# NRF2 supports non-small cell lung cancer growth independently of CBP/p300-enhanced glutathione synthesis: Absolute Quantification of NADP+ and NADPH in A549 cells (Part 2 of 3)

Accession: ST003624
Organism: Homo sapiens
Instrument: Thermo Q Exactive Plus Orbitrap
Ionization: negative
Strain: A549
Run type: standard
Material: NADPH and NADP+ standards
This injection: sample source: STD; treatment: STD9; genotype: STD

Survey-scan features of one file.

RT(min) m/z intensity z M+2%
4.02 61.021 6.9e4 - -
4.02 430.836 5.6e4 - -
4.02 141.006 4.0e4 - -
4.02 216.982 3.7e4 - -
4.02 418.105 3.2e4 - -
4.03 474.843 2.7e4 - -
4.03 156.944 1.3e6 - -
4.04 142.020 1.5e6 - -
4.04 293.891 1.8e5 - -
4.04 638.946 2.6e4 - -
4.04 175.025 1.1e5 - -
4.05 156.944 1.3e6 - -
4.05 141.012 3.0e5 - -
4.05 172.950 9.0e4 - -
4.06 154.945 3.3e5 - -
4.07 278.930 6.2e4 - -
4.07 201.041 3.8e4 - -
4.08 448.846 2.8e4 - -
4.08 76.970 3.1e5 - -
4.09 94.981 1.1e6 - -
4.09 76.970 3.2e5 - -
4.09 187.025 4.5e4 - -
4.10 175.043 9.2e5 - -
4.10 132.982 3.9e5 - -
4.10 141.012 2.7e5 - -
4.10 311.902 1.1e5 - -
4.10 172.951 9.2e4 - -
4.10 172.966 9.0e4 - -
4.10 141.026 6.6e4 - -
4.11 742.069 1.3e5 1 -
4.11 764.051 2.6e4 - -
4.12 156.944 1.2e6 - -
4.14 154.956 9.7e4 - -
4.15 99.007 2.1e5 - -
4.15 141.030 3.2e4 - -
4.16 142.020 1.5e6 - -
4.16 156.944 1.2e6 - -
4.16 370.869 2.7e5 - -
4.17 310.902 4.8e5 - -
4.17 154.941 1.3e5 - -
